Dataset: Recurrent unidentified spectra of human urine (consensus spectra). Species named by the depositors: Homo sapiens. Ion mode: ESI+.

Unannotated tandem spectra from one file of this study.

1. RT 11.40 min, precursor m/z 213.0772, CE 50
strong (>30%): 116.9634 132.9584 134.9741 160.9897 179.0003 205.0159
medium (5-30%): 72.9373 90.9479 130.9792 138.0326 158.9741 167.1010 170.0797 172.0057 176.9846 195.0965 203.0003
weak (<5%): 70.0653 98.0602 118.9790 125.0249 150.9690

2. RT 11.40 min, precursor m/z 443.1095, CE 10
strong (>30%): 383.0769
medium (5-30%): 275.0189 293.0295 401.0874 402.0503 443.1107
weak (<5%): 195.0077 233.0082 293.9901

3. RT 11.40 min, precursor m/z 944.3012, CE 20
strong (>30%): 411.0980
medium (5-30%): 366.0402 488.0768 533.1347
weak (<5%): 190.0840 312.1207 320.9821 444.0878

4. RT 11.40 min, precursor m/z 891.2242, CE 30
strong (>30%): 186.9918 214.9867 232.9973 275.0078 300.9873 303.0028 330.9978 341.0548 409.0446 411.0606
medium (5-30%): 222.9916 242.9817 250.9872 251.0077 256.9973 268.9972 318.9977 323.0444 359.0659 383.0657 397.0445 439.0550

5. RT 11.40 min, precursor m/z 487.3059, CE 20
strong (>30%): 117.0854

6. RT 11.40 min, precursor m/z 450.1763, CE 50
strong (>30%): 199.0755
medium (5-30%): 153.0700 181.0649 213.0912

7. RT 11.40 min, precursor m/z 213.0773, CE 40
strong (>30%): 116.9635 138.0326 160.9898 179.0004 205.0161
medium (5-30%): 70.0653 90.9479 125.0249 132.9585 134.9741 147.0379 158.9741 170.0800 176.9848 195.0964 203.0004 206.0190
weak (<5%): 72.9374 130.9792 167.1011 172.0056 187.0055

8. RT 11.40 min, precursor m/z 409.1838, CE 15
strong (>30%): 409.1835
weak (<5%): 233.0794

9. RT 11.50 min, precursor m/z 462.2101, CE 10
strong (>30%): 173.0783
weak (<5%): 290.1386

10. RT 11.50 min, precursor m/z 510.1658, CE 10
strong (>30%): 451.1291
medium (5-30%): 510.1665
weak (<5%): 73.9542 334.0788

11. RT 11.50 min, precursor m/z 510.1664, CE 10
strong (>30%): 451.1289
medium (5-30%): 510.1652
weak (<5%): 312.1210 334.1294

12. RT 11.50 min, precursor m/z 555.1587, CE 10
strong (>30%): 330.1488 354.1816 475.2018
medium (5-30%): 209.1286 219.1025 220.1048 555.1600
weak (<5%): 52.0294 61.9259 189.2046 276.1530 317.1896 324.8541 369.6873 388.1042 411.0650 411.1081 438.5119
